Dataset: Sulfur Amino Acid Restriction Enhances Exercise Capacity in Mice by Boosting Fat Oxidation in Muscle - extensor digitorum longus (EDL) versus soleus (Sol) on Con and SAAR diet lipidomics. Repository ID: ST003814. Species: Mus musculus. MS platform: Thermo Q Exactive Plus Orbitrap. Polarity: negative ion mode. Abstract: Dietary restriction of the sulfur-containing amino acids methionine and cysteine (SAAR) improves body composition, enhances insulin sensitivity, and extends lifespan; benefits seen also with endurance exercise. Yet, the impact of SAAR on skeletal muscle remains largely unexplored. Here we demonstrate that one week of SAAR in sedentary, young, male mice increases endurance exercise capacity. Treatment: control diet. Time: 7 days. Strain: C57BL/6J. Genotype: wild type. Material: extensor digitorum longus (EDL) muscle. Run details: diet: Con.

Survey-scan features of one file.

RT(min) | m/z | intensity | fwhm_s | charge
10.85 | 581.455 | 2.6e6 | 10 | 1
10.87 | 416.074 | 3.2e6 | 12 | 1
10.87 | 256.365 | 2.2e6 | 8 | -
10.89 | 255.233 | 1.3e9 | 10 | 1
10.89 | 511.473 | 3.0e7 | 10 | 1
10.89 | 337.236 | 2.2e7 | 14 | 1
10.89 | 955.844 | 8.1e6 | 11 | 1
10.89 | 311.168 | 4.3e6 | 8 | 1
10.89 | 325.184 | 3.7e6 | 8 | 1
10.89 | 421.226 | 3.4e6 | 11 | 1
10.89 | 265.148 | 3.4e6 | 10 | 1
10.89 | 339.200 | 3.0e6 | 10 | 1
10.89 | 297.153 | 2.7e6 | 8 | 1
10.89 | 615.458 | 2.0e6 | 11 | 1
10.89 | 305.248 | 1.9e6 | 11 | -
10.89 | 388.285 | 1.5e6 | 7 | 1
10.91 | 533.455 | 6.5e6 | 11 | 1
10.91 | 419.239 | 2.0e6 | 12 | 1
10.94 | 255.366 | 8.1e6 | 10 | 1
10.96 | 255.360 | 4.8e6 | 4 | -
10.96 | 945.573 | 3.0e6 | 10 | 1
11.05 | 297.280 | 7.1e6 | 14 | 1
11.05 | 896.566 | 4.9e6 | 15 | 1
11.05 | 267.233 | 2.8e6 | 10 | 1
11.10 | 341.270 | 1.8e6 | 10 | 1
11.12 | 872.566 | 1.8e6 | 11 | 1
11.17 | 281.249 | 7.0e7 | 10 | 1
11.17 | 363.252 | 1.9e6 | 10 | 1
11.19 | 317.249 | 4.8e6 | 28 | 1
11.19 | 794.498 | 1.8e6 | 15 | 1
11.26 | 400.322 | 2.8e6 | 10 | 1
11.31 | 305.249 | 1.9e6 | 10 | 1
11.31 | 495.442 | 1.9e6 | 10 | 1
11.36 | 465.431 | 8.5e6 | 10 | 1
11.36 | 358.312 | 2.4e6 | 10 | 1
11.47 | 269.249 | 1.0e8 | 10 | 1
11.47 | 351.252 | 2.6e6 | 10 | 1
11.73 | 345.280 | 1.7e6 | 16 | 1
11.85 | 295.264 | 1.8e6 | 11 | 1
11.87 | 491.224 | 3.8e6 | 11 | 1
11.90 | 455.248 | 3.5e7 | 10 | 1
11.90 | 771.518 | 1.7e6 | 10 | 1
11.94 | 325.311 | 7.7e6 | 13 | 1
11.99 | 565.243 | 1.9e6 | 7 | 1
12.01 | 529.266 | 1.3e7 | 11 | 1
12.01 | 446.102 | 2.5e6 | 17 | 1
12.01 | 402.301 | 1.7e6 | 10 | 1
12.04 | 983.875 | 1.1e7 | 12 | 1
12.04 | 945.573 | 4.5e6 | 7 | 1
12.04 | 881.517 | 1.6e6 | 11 | -
12.06 | 283.264 | 2.5e9 | 10 | 1
12.06 | 567.535 | 1.8e8 | 8 | 1
12.06 | 671.520 | 3.7e6 | 12 | 1
12.06 | 389.268 | 3.0e6 | 10 | 1
12.06 | 369.301 | 2.5e6 | 10 | -
12.06 | 740.659 | 2.0e6 | 18 | 1
12.06 | 293.177 | 1.8e6 | 14 | -
12.06 | 461.144 | 1.7e6 | 14 | -
12.08 | 365.267 | 2.7e7 | 14 | 1
12.08 | 311.168 | 2.0e7 | 10 | 1
12.08 | 325.184 | 1.8e7 | 10 | 1
12.08 | 339.199 | 1.4e7 | 10 | 1
12.08 | 589.517 | 1.4e7 | 12 | 1
12.08 | 297.153 | 1.1e7 | 10 | 1
12.08 | 265.148 | 9.1e6 | 10 | 1
12.08 | 421.226 | 8.8e6 | 11 | 1
12.08 | 309.174 | 2.5e6 | 10 | -
12.08 | 963.906 | 2.1e6 | 11 | 1
12.08 | 299.201 | 1.8e6 | 11 | -
12.08 | 895.770 | 1.7e6 | 12 | 1
12.08 | 388.272 | 1.7e6 | 8 | -
12.08 | 383.189 | 1.6e6 | 12 | 1
12.10 | 497.078 | 4.7e6 | 7 | 1
12.10 | 822.529 | 2.9e6 | 15 | 1
12.10 | 844.513 | 2.3e6 | 8 | 1
12.10 | 447.270 | 1.9e6 | 17 | -
12.13 | 654.302 | 5.9e6 | 10 | 1
12.13 | 444.105 | 2.5e6 | 17 | 1
12.17 | 735.582 | 1.4e7 | 79 | 1
12.17 | 715.612 | 3.1e6 | 8 | 1
12.22 | 883.534 | 2.3e6 | 8 | 1
12.22 | 695.631 | 1.6e6 | 10 | 1
12.24 | 339.327 | 7.0e6 | 11 | 1
12.27 | 311.296 | 1.2e7 | 10 | 1
12.27 | 745.502 | 4.6e6 | 8 | 1
12.27 | 736.514 | 3.2e6 | 8 | 1
12.27 | 309.280 | 2.6e6 | 8 | 1
12.31 | 715.600 | 5.9e6 | 11 | 1
12.31 | 790.503 | 1.8e6 | 11 | 1
12.34 | 691.556 | 6.8e6 | 8 | 1
12.34 | 718.575 | 6.8e6 | 11 | 1
12.34 | 537.489 | 2.3e6 | 10 | 1
12.34 | 804.519 | 2.1e6 | 11 | 1
12.36 | 373.313 | 3.2e6 | 11 | 1
12.41 | 507.478 | 6.2e6 | 10 | 1
12.41 | 786.529 | 2.6e6 | 18 | 1
12.43 | 654.303 | 6.1e6 | 8 | 1
12.45 | 386.343 | 8.1e6 | 10 | 1
12.45 | 820.514 | 3.3e6 | 11 | 1
12.45 | 759.569 | 2.9e6 | 11 | 1
12.57 | 721.503 | 2.3e6 | 11 | 1
12.59 | 762.530 | 1.5e7 | 11 | 1
12.62 | 860.545 | 3.1e6 | 11 | -
12.64 | 297.280 | 3.0e7 | 10 | 1
12.64 | 747.566 | 2.1e6 | 8 | 1
12.64 | 951.576 | 1.8e6 | 8 | 1
12.64 | 846.529 | 1.6e6 | 11 | 1
12.66 | 672.293 | 4.8e6 | 10 | 1
12.66 | 915.599 | 4.3e6 | 10 | 1
12.69 | 741.616 | 2.1e6 | 22 | -
12.71 | 777.576 | 3.8e6 | 10 | 1
12.71 | 744.590 | 1.5e6 | 18 | 1
12.76 | 747.519 | 2.2e7 | 10 | 1
12.78 | 786.529 | 2.6e6 | 11 | 1
12.83 | 909.549 | 1.5e7 | 10 | 1
12.83 | 861.549 | 2.3e6 | 13 | -
12.85 | 457.369 | 2.5e6 | 10 | 1
12.87 | 885.550 | 2.8e7 | 11 | 1
12.87 | 762.600 | 1.6e7 | 53 | 1
12.87 | 742.632 | 3.2e6 | 57 | -
12.87 | 859.587 | 2.4e6 | 35 | 1
12.87 | 804.518 | 1.8e6 | 11 | 1
12.90 | 836.545 | 5.2e7 | 11 | 1
12.90 | 788.545 | 2.7e7 | 17 | 1
12.94 | 812.545 | 1.3e7 | 11 | 1
12.99 | 764.607 | 2.2e6 | 57 | -
12.99 | 459.327 | 2.0e6 | 14 | 1
13.01 | 834.529 | 2.5e7 | 14 | 1
13.03 | 911.564 | 3.6e6 | 10 | 1
13.03 | 776.545 | 2.3e6 | 12 | 1
13.06 | 734.310 | 5.0e6 | 10 | 1
13.08 | 726.637 | 8.1e6 | 10 | 1
13.08 | 773.533 | 3.0e6 | 12 | 1
13.10 | 761.581 | 4.9e7 | 11 | 1
13.10 | 723.662 | 2.8e7 | 10 | 1
13.10 | 699.618 | 8.7e6 | 11 | 1
13.13 | 862.560 | 8.4e7 | 12 | 1
13.13 | 367.358 | 6.9e6 | 15 | 1
13.13 | 818.534 | 6.7e6 | 10 | 1
13.13 | 826.538 | 3.6e6 | 10 | 1
13.13 | 932.601 | 2.1e6 | 8 | 1
13.15 | 734.477 | 6.6e6 | 10 | 1
13.15 | 832.549 | 6.2e6 | 10 | 1
13.17 | 838.560 | 2.2e7 | 22 | 1
13.17 | 672.293 | 1.4e7 | 10 | 1
13.17 | 784.492 | 9.2e6 | 12 | 1
13.20 | 743.631 | 8.4e7 | 14 | 1
13.20 | 995.911 | 6.0e6 | 8 | 1
13.20 | 797.602 | 2.1e6 | 15 | -
13.20 | 623.598 | 1.7e6 | 7 | 1
13.20 | 729.615 | 1.6e6 | 17 | 1
13.22 | 311.295 | 1.4e8 | 10 | 1
13.22 | 746.605 | 2.9e7 | 14 | 1
13.22 | 719.587 | 2.7e7 | 12 | 1
13.22 | 843.592 | 4.8e6 | 14 | 1
13.27 | 764.545 | 6.7e7 | 10 | 1
13.27 | 848.544 | 7.1e6 | 11 | 1
13.31 | 814.560 | 3.9e7 | 18 | 1
13.31 | 579.535 | 1.9e6 | 11 | 1
13.33 | 936.575 | 2.2e6 | 10 | 1
13.36 | 850.560 | 1.2e7 | 10 | 1
13.36 | 337.311 | 1.5e6 | 10 | 1
13.38 | 760.492 | 4.2e7 | 11 | 1
13.38 | 802.560 | 4.8e6 | 10 | 1
13.38 | 912.575 | 3.5e6 | 10 | 1
13.40 | 381.374 | 5.5e6 | 10 | 1
13.40 | 739.657 | 5.3e6 | 71 | 1
13.40 | 787.596 | 3.7e6 | 11 | 1
13.40 | 826.560 | 2.8e6 | 11 | 1
13.43 | 888.575 | 7.3e7 | 10 | 1
13.43 | 549.525 | 7.5e6 | 11 | 1
13.43 | 736.493 | 3.0e6 | 11 | 1
13.43 | 712.493 | 2.4e6 | 15 | 1
13.45 | 764.603 | 1.5e6 | 22 | 1
13.47 | 840.576 | 2.7e7 | 11 | 1
13.54 | 682.334 | 3.4e6 | 11 | 1
13.57 | 790.560 | 1.6e8 | 12 | 1
13.57 | 766.516 | 1.5e6 | 12 | 1
13.59 | 834.506 | 6.8e6 | 8 | 1
13.59 | 876.575 | 5.0e6 | 11 | 1
13.59 | 872.562 | 2.3e6 | 14 | 1
13.61 | 700.324 | 6.9e7 | 10 | 1
13.61 | 775.597 | 2.6e6 | 10 | 1
13.61 | 828.575 | 2.1e6 | 11 | 1
13.61 | 409.311 | 2.1e6 | 10 | 1
13.61 | 748.492 | 2.0e6 | 10 | 1
13.61 | 810.543 | 1.9e6 | 11 | 1
13.61 | 938.591 | 1.6e6 | 8 | 1
13.63 | 810.507 | 5.6e6 | 14 | 1
13.63 | 852.576 | 2.6e6 | 11 | 1
13.66 | 690.284 | 2.1e7 | 10 | 1
13.66 | 666.239 | 1.5e6 | 10 | 1
13.68 | 762.601 | 1.1e7 | 8 | 1
13.68 | 891.593 | 3.0e6 | 10 | 1
13.68 | 868.510 | 1.7e6 | 7 | 1
13.70 | 778.562 | 4.5e6 | 7 | 1
13.73 | 672.272 | 5.0e6 | 7 | 1
13.73 | 325.311 | 3.6e6 | 10 | 1
13.73 | 282.280 | 3.5e6 | 7 | 1
13.75 | 786.508 | 1.3e8 | 14 | 1
13.75 | 872.579 | 1.5e6 | 10 | 1
13.77 | 864.575 | 2.6e8 | 14 | 1
13.77 | 738.508 | 1.0e7 | 11 | 1
13.82 | 688.492 | 7.1e6 | 12 | 1
13.82 | 850.560 | 2.1e6 | 14 | 1
13.84 | 836.524 | 9.2e7 | 12 | 1
13.84 | 816.576 | 8.3e7 | 14 | 1
13.84 | 774.508 | 1.1e7 | 12 | 1
13.87 | 662.327 | 1.5e6 | 11 | 1
13.91 | 840.576 | 7.9e7 | 12 | 1
13.91 | 409.311 | 2.7e7 | 8 | 1
13.91 | 686.309 | 2.1e6 | 8 | 1
13.93 | 745.609 | 3.4e6 | 11 | -
13.93 | 680.318 | 3.2e6 | 10 | 1
13.93 | 729.615 | 2.2e6 | 12 | 1
13.96 | 788.517 | 2.3e7 | 22 | 1
13.96 | 854.570 | 1.7e7 | 7 | 1
13.96 | 744.498 | 5.9e6 | 6 | 1
13.96 | 936.551 | 3.1e6 | 8 | 1
13.96 | 830.570 | 2.0e6 | 7 | 1
13.96 | 732.497 | 1.6e6 | 6 | 1
13.98 | 812.523 | 2.9e7 | 7 | 1
13.98 | 790.537 | 1.2e7 | 7 | 1
13.98 | 804.577 | 2.6e6 | 11 | 1
13.98 | 742.539 | 2.2e6 | 8 | 1
14.00 | 890.591 | 2.7e7 | 10 | 1
14.00 | 834.529 | 2.5e6 | 8 | 1
14.03 | 761.846 | 2.0e6 | 10 | 1
14.05 | 762.508 | 4.3e8 | 14 | 1
14.05 | 866.590 | 6.3e7 | 12 | 1
14.05 | 916.605 | 4.0e6 | 10 | 1
14.05 | 761.830 | 2.4e6 | 15 | 1
14.07 | 763.190 | 2.1e6 | 14 | 1
14.07 | 515.410 | 1.9e6 | 10 | 1
14.10 | 789.612 | 3.2e7 | 11 | 1
14.10 | 714.508 | 1.3e7 | 11 | 1
14.10 | 771.661 | 3.1e6 | 15 | 1
14.10 | 763.169 | 2.0e6 | 11 | 1
14.12 | 700.324 | 1.4e8 | 11 | 1
14.12 | 312.290 | 2.4e6 | 11 | 1
14.12 | 516.287 | 1.5e6 | 10 | 1
14.14 | 738.508 | 2.1e7 | 11 | 1
14.16 | 770.512 | 1.2e7 | 10 | 1
14.16 | 452.094 | 7.6e6 | 10 | 1
14.16 | 682.334 | 4.4e6 | 10 | 1
14.19 | 792.575 | 7.2e7 | 11 | 1
14.19 | 842.591 | 3.7e7 | 12 | 1
14.19 | 862.538 | 2.2e6 | 10 | 1
14.21 | 409.405 | 4.4e6 | 14 | 1
14.23 | 621.582 | 1.7e6 | 11 | 1
14.26 | 788.524 | 2.3e8 | 11 | 1
14.26 | 759.626 | 2.1e7 | 19 | 1
14.26 | 848.581 | 1.9e7 | 10 | 1
14.26 | 762.600 | 7.7e6 | 14 | -
14.26 | 878.591 | 6.6e6 | 10 | 1
14.26 | 746.606 | 3.9e6 | 26 | 1
14.28 | 339.327 | 2.9e7 | 10 | 1
14.28 | 740.524 | 1.3e7 | 14 | 1
14.28 | 830.590 | 3.1e6 | 12 | 1
14.30 | 765.527 | 2.0e7 | 11 | 1
14.30 | 854.592 | 2.1e6 | 10 | 1
14.33 | 824.580 | 1.9e6 | 11 | 1
14.35 | 838.538 | 3.0e7 | 10 | 1
14.35 | 591.572 | 3.7e6 | 11 | 1
14.40 | 772.529 | 2.2e6 | 8 | 1
14.42 | 818.591 | 2.0e8 | 12 | 1
14.42 | 690.509 | 1.8e6 | 8 | 1
14.42 | 744.554 | 1.7e6 | 17 | 1
14.42 | 794.547 | 1.7e6 | 11 | 1
14.44 | 517.426 | 2.3e7 | 7 | 1
14.44 | 900.593 | 2.0e6 | 12 | 1
14.46 | 814.539 | 4.0e6 | 14 | 1
14.49 | 776.523 | 1.5e7 | 11 | 1
14.49 | 850.593 | 3.5e6 | 25 | 1
14.49 | 423.420 | 3.2e6 | 15 | 1
14.51 | 803.629 | 1.6e6 | 11 | 1
14.53 | 745.863 | 2.5e6 | 11 | 1
14.56 | 746.513 | 4.0e8 | 10 | 1
14.56 | 312.291 | 5.3e6 | 11 | 1
14.56 | 311.169 | 5.1e6 | 10 | 1
14.56 | 325.184 | 4.4e6 | 10 | 1
14.56 | 297.153 | 2.8e6 | 10 | 1
14.56 | 828.515 | 2.7e6 | 10 | 1
14.56 | 752.523 | 1.8e6 | 10 | 1
14.58 | 718.315 | 2.7e8 | 11 | 1
14.58 | 694.271 | 3.2e7 | 8 | 1
14.58 | 762.599 | 9.6e6 | 12 | 1
14.58 | 698.514 | 9.5e6 | 8 | 1
14.58 | 255.233 | 9.3e6 | 14 | -
14.58 | 721.289 | 4.7e6 | 8 | 1
14.58 | 421.226 | 4.6e6 | 11 | 1
14.58 | 339.200 | 3.1e6 | 10 | 1
14.58 | 265.148 | 2.5e6 | 10 | 1
14.58 | 742.633 | 2.2e6 | 14 | -
14.58 | 864.553 | 1.9e6 | 11 | 1
14.58 | 717.704 | 1.6e6 | 11 | -
14.58 | 281.248 | 1.6e6 | 17 | 1
14.58 | 577.448 | 1.5e6 | 10 | 1
14.60 | 722.513 | 3.1e7 | 8 | 1
14.60 | 715.608 | 1.9e6 | 57 | 1
14.63 | 716.524 | 1.6e7 | 10 | 1
14.63 | 501.394 | 1.7e6 | 10 | 1
14.63 | 572.481 | 1.6e6 | 8 | 1
14.65 | 596.526 | 6.0e6 | 12 | 1
14.67 | 892.607 | 1.1e8 | 12 | 1
14.67 | 776.580 | 1.7e6 | 11 | 1
14.69 | 772.528 | 9.1e7 | 10 | 1
14.69 | 814.333 | 1.8e6 | 30 | 1
14.72 | 844.607 | 5.6e7 | 17 | 1
14.76 | 748.528 | 5.6e7 | 10 | 1
14.76 | 868.607 | 4.8e7 | 11 | 1
14.76 | 724.529 | 7.0e6 | 10 | 1
14.81 | 353.342 | 5.2e6 | 10 | 1
14.81 | 760.530 | 4.9e6 | 19 | 1
14.81 | 832.607 | 3.9e6 | 8 | 1
14.83 | 840.554 | 2.9e6 | 8 | 1
14.90 | 622.542 | 2.0e7 | 12 | 1
14.90 | 625.516 | 6.3e6 | 12 | 1
14.90 | 598.497 | 2.8e6 | 11 | 1
14.90 | 562.520 | 1.8e6 | 11 | 1
14.93 | 790.539 | 4.8e8 | 14 | 1
14.95 | 637.360 | 1.1e7 | 11 | 1
14.97 | 742.539 | 2.5e7 | 14 | 1
14.99 | 766.540 | 6.0e7 | 12 | 1
14.99 | 817.641 | 1.7e6 | 14 | 1
15.02 | 543.441 | 1.8e6 | 10 | 1
15.04 | 816.553 | 7.3e6 | 11 | 1
15.04 | 642.568 | 2.8e6 | 10 | 1
15.04 | 872.542 | 2.3e6 | 21 | 1
15.06 | 595.542 | 1.9e7 | 11 | 1
15.06 | 870.622 | 7.7e6 | 11 | 1
15.06 | 598.517 | 3.2e6 | 11 | 1
15.06 | 783.558 | 2.6e6 | 10 | 1
15.06 | 830.635 | 1.6e6 | 11 | 1
15.09 | 610.542 | 9.2e6 | 8 | 1
15.09 | 820.607 | 6.8e6 | 11 | 1
15.09 | 613.516 | 2.4e6 | 10 | 1
15.11 | 832.323 | 1.4e7 | 11 | 1
15.11 | 906.622 | 1.9e6 | 11 | 1
15.13 | 700.529 | 3.2e7 | 10 | 1
15.13 | 793.557 | 1.9e7 | 11 | -
15.13 | 876.612 | 1.7e6 | 10 | 1
15.16 | 762.544 | 1.9e6 | 11 | 1
15.18 | 563.341 | 7.3e7 | 10 | 1
15.18 | 843.659 | 1.6e6 | 12 | 1
15.20 | 451.452 | 4.4e6 | 14 | 1
15.20 | 715.611 | 2.4e6 | 11 | -
15.23 | 846.623 | 5.1e7 | 11 | 1
15.23 | 633.619 | 4.1e6 | 11 | 1
15.23 | 928.625 | 1.8e6 | 10 | 1
15.23 | 561.453 | 1.5e6 | 10 | 1
15.25 | 768.555 | 9.0e6 | 10 | 1
15.25 | 718.540 | 1.8e6 | 8 | 1
15.27 | 726.545 | 3.7e7 | 11 | 1
15.27 | 367.358 | 1.8e7 | 10 | 1
15.27 | 869.675 | 7.6e6 | 10 | 1
15.27 | 859.588 | 2.8e6 | 32 | 1
15.30 | 804.554 | 1.7e7 | 10 | 1
15.30 | 723.662 | 3.2e6 | 47 | 1
15.30 | 697.505 | 2.0e6 | 11 | 1
15.32 | 739.657 | 7.7e6 | 46 | 1
15.34 | 774.544 | 1.5e8 | 11 | 1
15.34 | 759.626 | 4.1e7 | 40 | 1
15.34 | 896.638 | 2.1e6 | 14 | 1
15.34 | 649.505 | 2.0e6 | 12 | 1
15.36 | 545.457 | 2.8e7 | 8 | 1
15.36 | 856.547 | 3.1e6 | 14 | 1
15.36 | 780.554 | 1.6e6 | 12 | 1
15.36 | 621.474 | 1.5e6 | 18 | -
15.39 | 746.346 | 3.2e6 | 8 | 1
15.41 | 750.545 | 1.7e7 | 10 | 1
15.41 | 465.467 | 2.8e6 | 11 | 1
15.43 | 744.555 | 1.4e7 | 11 | 1
15.46 | 605.479 | 2.5e6 | 10 | 1
15.46 | 800.560 | 1.7e6 | 11 | 1
15.48 | 872.638 | 3.8e6 | 14 | 1
15.48 | 625.065 | 1.7e6 | 12 | 1
15.50 | 624.558 | 3.4e8 | 10 | 1
15.50 | 627.532 | 7.1e7 | 15 | 1
15.50 | 600.513 | 5.7e7 | 15 | 1
15.50 | 564.537 | 2.9e7 | 10 | 1
15.50 | 724.519 | 7.4e6 | 11 | 1
15.50 | 610.542 | 5.5e6 | 10 | 1
15.50 | 678.529 | 4.1e6 | 12 | 1
15.53 | 714.544 | 1.9e6 | 11 | 1
15.53 | 723.520 | 1.9e6 | 10 | -
15.55 | 776.560 | 3.6e7 | 17 | 1
15.55 | 794.570 | 9.3e6 | 14 | 1
15.55 | 699.604 | 3.5e6 | 10 | 1
15.57 | 858.563 | 1.9e6 | 14 | 1
15.60 | 675.521 | 2.2e6 | 8 | 1
15.64 | 866.673 | 1.9e6 | 11 | 1
15.66 | 735.582 | 2.8e7 | 17 | 1
15.66 | 778.570 | 8.1e6 | 14 | 1
15.66 | 715.614 | 5.2e6 | 18 | 1
15.66 | 842.629 | 3.0e6 | 8 | 1
15.69 | 818.570 | 1.3e7 | 8 | 1
15.69 | 719.587 | 7.7e6 | 14 | 1
15.69 | 770.571 | 6.2e6 | 10 | 1
15.69 | 421.227 | 4.5e6 | 14 | 1
